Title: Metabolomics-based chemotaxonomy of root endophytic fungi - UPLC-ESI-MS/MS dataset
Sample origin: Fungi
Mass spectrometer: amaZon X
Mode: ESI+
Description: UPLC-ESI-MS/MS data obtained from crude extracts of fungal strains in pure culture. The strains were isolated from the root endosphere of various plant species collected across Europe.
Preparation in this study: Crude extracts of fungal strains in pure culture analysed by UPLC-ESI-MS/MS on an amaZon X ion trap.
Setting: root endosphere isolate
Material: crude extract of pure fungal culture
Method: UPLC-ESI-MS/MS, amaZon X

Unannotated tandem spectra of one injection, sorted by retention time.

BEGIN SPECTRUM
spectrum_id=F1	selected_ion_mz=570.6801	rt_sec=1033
#Peak m/z;INTENSITY
554.325;21
553.313;88
552.132;8
551.444;7
494.362;25
493.328;79
372.179;24
371.190;100
353.195;5
315.187;6
283.191;6
271.175;5
177.138;7
END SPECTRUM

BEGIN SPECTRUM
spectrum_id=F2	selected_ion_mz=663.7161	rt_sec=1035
#Peak m/z;INTENSITY
608.293;29
607.332;100
552.277;39
551.294;83
543.460;7
496.255;17
495.252;28
END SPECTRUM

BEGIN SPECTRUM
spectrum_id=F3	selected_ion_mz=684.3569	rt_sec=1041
#Peak m/z;INTENSITY
666.559;6
430.950;6
430.048;21
429.037;100
358.948;6
356.052;4
355.043;31
325.005;5
284.992;5
268.945;6
END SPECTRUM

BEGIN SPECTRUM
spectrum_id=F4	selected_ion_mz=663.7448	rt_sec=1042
#Peak m/z;INTENSITY
608.305;22
607.285;100
553.326;5
552.261;27
551.294;83
543.376;4
496.248;18
495.257;23
END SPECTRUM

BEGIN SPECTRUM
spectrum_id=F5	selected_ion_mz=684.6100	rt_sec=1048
#Peak m/z;INTENSITY
431.007;11
430.048;29
429.020;100
358.922;8
356.061;4
355.051;26
268.922;4
END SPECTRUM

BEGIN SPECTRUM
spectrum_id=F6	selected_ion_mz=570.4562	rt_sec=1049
#Peak m/z;INTENSITY
561.091;4
555.329;7
554.335;25
553.353;89
552.328;12
535.320;5
524.551;4
494.344;10
493.265;7
383.295;7
372.180;18
371.181;100
327.133;8
283.150;7
265.077;5
177.092;8
END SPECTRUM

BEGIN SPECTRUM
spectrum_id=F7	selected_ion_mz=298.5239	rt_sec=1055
#Peak m/z;INTENSITY
281.116;37
280.228;100
279.122;84
270.115;24
268.309;94
265.023;24
262.993;33
254.829;8
254.147;36
252.795;85
251.209;14
243.212;7
242.193;35
240.178;68
239.298;12
237.115;52
234.748;26
226.272;68
225.056;43
221.991;53
197.204;6
195.085;43
194.115;71
192.021;27
191.209;63
188.147;37
183.160;18
178.928;25
176.842;6
172.833;15
153.052;15
147.022;27
130.053;39
125.051;15
113.058;23
111.148;32
END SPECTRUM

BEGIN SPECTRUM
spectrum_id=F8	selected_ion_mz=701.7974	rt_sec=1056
#Peak m/z;INTENSITY
685.448;62
684.310;24
683.616;31
683.391;100
682.787;31
682.558;76
674.423;38
665.348;19
656.478;22
616.384;20
600.395;24
598.413;27
589.379;26
588.319;32
570.386;31
541.378;36
531.334;27
523.229;21
520.178;28
514.179;20
503.254;61
483.183;37
476.300;31
475.378;81
465.262;27
455.238;24
447.295;30
440.327;22
367.135;21
362.164;55
327.382;31
309.268;37
233.117;51
END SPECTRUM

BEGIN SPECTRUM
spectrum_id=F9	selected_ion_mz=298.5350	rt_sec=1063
#Peak m/z;INTENSITY
295.746;14
288.803;30
282.053;15
280.990;10
280.082;100
279.238;23
278.956;11
267.241;35
264.085;21
261.022;26
257.116;25
254.736;34
252.777;72
242.213;21
242.022;15
237.178;21
225.053;25
221.247;14
212.241;27
204.991;15
191.928;9
147.071;20
133.116;19
121.084;12
END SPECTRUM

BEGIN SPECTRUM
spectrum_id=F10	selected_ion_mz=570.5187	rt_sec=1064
#Peak m/z;INTENSITY
561.814;4
554.260;28
553.350;77
552.376;12
551.506;14
550.527;22
546.594;4
524.114;5
495.653;4
420.944;5
372.172;14
371.191;100
327.219;4
283.206;8
271.111;6
177.057;4
END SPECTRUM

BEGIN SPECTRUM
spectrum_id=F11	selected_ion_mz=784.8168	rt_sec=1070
#Peak m/z;INTENSITY
781.129;48
775.397;33
767.456;33
766.431;39
765.465;67
764.464;50
763.969;33
763.456;32
761.033;35
760.534;45
759.092;58
742.439;52
738.639;36
738.291;36
737.388;36
723.340;37
722.592;45
722.395;71
712.541;41
692.772;33
676.860;33
601.494;36
600.474;64
599.447;58
598.440;100
592.215;34
583.126;44
561.303;35
511.493;38
509.501;44
503.295;63
502.465;33
502.198;54
459.522;34
411.837;54
309.132;37
END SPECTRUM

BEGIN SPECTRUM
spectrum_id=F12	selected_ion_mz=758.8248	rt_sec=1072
#Peak m/z;INTENSITY
739.632;16
739.433;24
738.674;49
738.441;100
737.889;22
737.253;26
736.249;20
715.407;17
711.629;21
710.560;18
709.926;31
709.462;21
678.613;29
659.408;16
635.210;22
616.401;17
613.284;16
608.882;18
603.200;15
597.522;29
592.992;14
588.345;15
577.581;17
529.741;17
503.332;22
502.343;23
500.434;21
495.929;15
478.250;15
472.429;16
429.462;18
372.275;19
363.087;19
328.109;27
324.094;18
311.209;34
END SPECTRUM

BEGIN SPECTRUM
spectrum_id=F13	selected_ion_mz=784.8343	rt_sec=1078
#Peak m/z;INTENSITY
780.602;31
778.588;24
767.236;47
765.259;56
764.713;37
762.326;23
759.490;24
758.871;29
746.705;27
738.644;34
738.353;29
737.637;58
735.453;34
728.524;32
723.419;40
722.466;100
721.310;29
718.555;23
685.393;24
662.303;25
657.616;36
643.490;30
607.307;30
601.303;30
600.351;34
599.601;28
598.418;52
566.522;31
563.242;27
543.779;26
529.291;23
522.163;23
504.311;33
426.147;27
418.305;30
290.305;43
END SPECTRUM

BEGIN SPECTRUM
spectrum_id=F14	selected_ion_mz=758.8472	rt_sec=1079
#Peak m/z;INTENSITY
740.370;39
739.512;95
738.888;31
738.606;53
738.432;100
738.147;49
737.602;28
737.374;16
731.862;15
730.372;14
723.992;23
723.424;17
720.527;17
715.347;18
714.283;15
713.396;17
712.957;18
703.960;21
694.909;21
678.150;24
654.932;16
628.362;14
598.805;18
588.194;17
578.089;18
577.398;18
576.526;14
576.267;14
503.051;15
502.299;18
500.271;23
483.157;17
473.245;16
463.373;15
429.083;27
301.335;21
END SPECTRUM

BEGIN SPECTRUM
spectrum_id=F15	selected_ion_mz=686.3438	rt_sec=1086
#Peak m/z;INTENSITY
669.578;38
668.615;100
667.738;24
666.678;53
651.659;7
650.630;12
648.620;8
632.592;5
430.055;9
429.026;14
282.318;5
END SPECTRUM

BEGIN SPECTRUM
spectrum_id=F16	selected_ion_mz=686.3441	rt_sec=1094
#Peak m/z;INTENSITY
669.700;4
669.531;33
668.618;100
667.669;20
666.667;53
651.700;8
650.667;13
648.589;5
632.583;6
430.025;7
429.015;7
282.298;7
END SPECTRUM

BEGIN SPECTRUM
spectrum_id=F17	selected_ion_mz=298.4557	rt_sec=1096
#Peak m/z;INTENSITY
296.678;20
286.339;9
280.983;34
280.054;100
279.019;26
277.760;9
276.838;18
275.761;25
273.745;29
270.990;9
253.271;65
252.111;25
241.064;21
239.073;25
237.115;9
230.147;14
227.991;22
200.150;9
199.892;12
195.142;10
193.053;9
187.959;10
185.978;26
180.108;36
179.912;36
171.053;11
153.115;14
135.928;12
133.043;15
END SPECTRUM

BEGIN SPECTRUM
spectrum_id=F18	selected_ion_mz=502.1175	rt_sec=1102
#Peak m/z;INTENSITY
485.161;21
484.250;9
483.939;12
483.232;24
482.706;19
480.711;10
475.055;16
474.104;13
473.018;21
465.216;11
460.113;12
458.276;9
447.258;10
446.034;11
435.988;9
433.002;10
431.406;14
430.933;11
421.069;20
420.042;100
419.048;15
415.786;10
408.994;17
399.476;10
392.929;12
380.025;14
374.061;11
373.012;9
372.106;10
359.228;9
339.146;13
338.043;10
332.976;9
295.034;15
283.093;22
281.106;10
END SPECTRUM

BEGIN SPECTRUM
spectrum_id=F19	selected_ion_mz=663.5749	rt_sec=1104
#Peak m/z;INTENSITY
647.199;5
644.971;5
640.938;5
638.516;5
636.833;5
617.562;4
616.524;5
615.424;4
608.326;15
607.311;73
594.822;4
584.193;10
564.737;5
552.374;5
552.224;27
551.303;66
545.289;6
544.637;4
544.323;20
543.396;100
499.356;6
496.230;11
495.229;16
469.492;4
END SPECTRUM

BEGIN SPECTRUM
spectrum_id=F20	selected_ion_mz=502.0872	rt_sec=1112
#Peak m/z;INTENSITY
488.143;11
487.540;10
486.897;13
486.264;13
484.203;12
483.270;49
476.039;21
474.097;15
473.090;33
465.089;17
464.682;14
461.965;20
461.112;17
457.051;15
456.672;10
447.080;15
446.053;10
442.715;12
432.080;11
420.516;42
420.012;100
419.472;20
419.049;18
398.991;19
381.975;24
380.036;28
379.459;10
374.077;10
362.717;13
353.756;13
332.935;12
325.967;11
283.093;31
END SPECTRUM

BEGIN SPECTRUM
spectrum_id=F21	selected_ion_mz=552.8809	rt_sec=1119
#Peak m/z;INTENSITY
549.741;6
545.023;5
535.102;9
533.397;6
532.826;7
525.068;9
524.224;9
523.804;19
523.468;17
522.987;9
522.669;6
506.959;6
502.047;24
496.885;5
496.420;7
495.948;8
495.298;8
493.895;19
493.474;7
493.272;9
493.049;13
492.568;22
491.598;16
491.266;9
491.087;9
490.860;7
490.572;5
477.175;6
475.229;8
473.433;13
472.757;6
436.051;5
371.139;5
362.852;15
361.863;100
311.303;9
END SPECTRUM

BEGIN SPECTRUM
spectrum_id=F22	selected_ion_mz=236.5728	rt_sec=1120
#Peak m/z;INTENSITY
235.073;12
220.014;11
217.916;11
216.991;100
213.866;6
207.020;19
199.131;14
194.965;6
194.022;8
193.052;8
190.084;11
189.158;23
185.178;11
179.058;7
177.991;11
177.053;6
176.197;18
175.149;18
172.928;15
171.147;6
163.028;11
161.070;23
149.933;8
149.116;7
146.967;12
135.178;7
120.990;7
118.042;64
END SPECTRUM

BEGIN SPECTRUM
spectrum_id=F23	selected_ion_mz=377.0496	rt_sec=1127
#Peak m/z;INTENSITY
374.459;4
364.273;10
361.799;5
361.291;6
359.898;5
359.128;5
354.781;6
350.270;4
348.952;4
347.868;5
335.203;13
331.115;4
330.042;6
294.225;6
293.236;13
277.146;5
269.169;7
267.289;9
253.159;13
252.167;16
251.145;100
250.101;13
249.143;13
237.156;9
226.147;5
224.093;5
223.206;7
198.099;7
197.112;14
181.048;9
172.116;5
171.024;11
159.047;16
157.160;14
155.023;10
142.084;7
END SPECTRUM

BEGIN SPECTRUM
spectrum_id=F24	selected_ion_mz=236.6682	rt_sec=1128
#Peak m/z;INTENSITY
234.941;8
219.993;6
218.105;13
217.903;7
217.011;71
207.019;13
199.097;10
195.013;34
194.147;5
191.783;9
191.131;6
189.123;20
176.959;9
176.116;6
175.083;8
173.104;8
165.046;7
163.145;10
162.178;4
160.979;6
160.809;6
159.124;5
157.116;6
150.016;20
147.015;15
118.025;100
107.140;5
END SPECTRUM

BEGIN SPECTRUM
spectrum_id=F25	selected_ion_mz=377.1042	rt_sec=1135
#Peak m/z;INTENSITY
375.085;7
373.963;5
361.194;15
360.142;7
357.832;6
357.151;9
356.036;7
347.155;7
336.088;7
333.204;7
332.886;6
331.988;7
328.846;5
293.138;15
277.152;10
253.270;15
252.163;19
251.139;100
250.146;7
249.115;12
237.196;10
227.226;10
224.107;9
211.053;5
210.241;6
197.089;23
195.084;6
185.166;6
183.154;8
177.147;5
171.082;21
167.990;9
159.116;38
157.073;9
155.006;6
143.057;8
END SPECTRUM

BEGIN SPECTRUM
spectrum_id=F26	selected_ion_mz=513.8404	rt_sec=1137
#Peak m/z;INTENSITY
510.005;42
508.116;38
506.333;71
505.230;75
504.756;49
504.351;39
503.880;51
498.700;37
497.090;91
496.827;46
496.182;45
495.432;96
494.602;47
493.826;53
493.100;80
492.797;37
491.865;61
491.436;100
490.098;43
488.072;39
487.307;90
486.807;56
486.383;56
486.059;52
476.967;61
474.068;51
472.995;47
471.083;37
467.110;46
455.344;39
433.498;41
433.078;60
431.978;38
361.873;44
330.760;39
245.187;38
END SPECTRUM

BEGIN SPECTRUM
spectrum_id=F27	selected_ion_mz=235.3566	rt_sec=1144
#Peak m/z;INTENSITY
233.772;15
230.745;19
219.975;32
217.241;8
217.062;31
216.073;78
215.113;7
212.989;8
207.080;19
199.052;6
190.992;100
189.175;43
188.937;32
186.974;31
179.178;29
177.053;33
176.083;7
175.148;48
173.203;14
173.065;39
164.959;28
163.165;92
161.146;23
133.158;35
111.084;20
105.126;32
END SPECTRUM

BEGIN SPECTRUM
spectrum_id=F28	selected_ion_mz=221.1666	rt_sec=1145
#Peak m/z;INTENSITY
203.099;18
202.179;21
201.983;11
201.780;48
200.934;100
199.991;66
198.897;17
193.178;32
192.209;31
190.990;14
177.150;11
177.000;41
135.147;43
121.989;16
END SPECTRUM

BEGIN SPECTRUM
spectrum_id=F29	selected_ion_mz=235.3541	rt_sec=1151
#Peak m/z;INTENSITY
223.959;11
220.156;5
219.926;6
218.084;7
217.062;100
215.165;35
207.061;16
206.834;24
203.147;14
193.864;5
193.151;19
192.959;11
191.115;4
189.084;11
187.190;22
175.154;20
172.958;7
165.084;8
163.139;14
161.056;5
159.053;12
157.052;5
152.115;7
147.120;19
143.062;9
135.115;6
121.055;22
END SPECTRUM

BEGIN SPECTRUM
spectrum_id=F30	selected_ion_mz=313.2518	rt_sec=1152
#Peak m/z;INTENSITY
296.898;33
296.015;34
295.022;48
293.841;53
293.209;78
283.803;35
282.864;15
271.022;48
258.270;13
257.207;70
240.022;32
237.221;61
234.870;26
225.271;17
219.084;42
184.959;21
165.145;11
155.053;37
149.148;22
110.076;19
109.072;100
END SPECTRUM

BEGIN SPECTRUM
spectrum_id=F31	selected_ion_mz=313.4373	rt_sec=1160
#Peak m/z;INTENSITY
304.301;11
296.336;48
296.143;6
294.942;17
293.897;28
289.892;5
286.297;5
285.804;36
279.975;55
277.771;13
277.335;40
269.084;25
258.241;32
257.282;100
256.023;39
253.052;14
243.021;9
239.173;34
227.179;30
223.178;30
221.897;25
220.989;10
217.020;10
215.084;24
212.208;11
172.834;24
165.928;39
165.146;16
160.989;8
160.053;21
151.171;10
143.079;4
125.064;36
124.115;9
123.142;51
109.068;84
END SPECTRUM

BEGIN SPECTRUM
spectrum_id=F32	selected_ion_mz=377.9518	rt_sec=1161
#Peak m/z;INTENSITY
361.246;13
359.216;13
358.772;22
356.178;12
346.022;18
331.147;11
309.298;38
308.241;8
283.258;8
267.178;10
265.150;9
253.189;100
252.118;11
251.161;27
239.303;9
231.193;16
226.959;9
225.193;16
224.116;8
209.084;9
201.194;11
199.091;40
198.109;9
197.237;16
187.118;17
185.114;19
183.090;13
171.130;37
159.167;44
157.107;61
145.115;40
143.129;19
142.116;24
133.125;8
131.084;15
105.034;18
END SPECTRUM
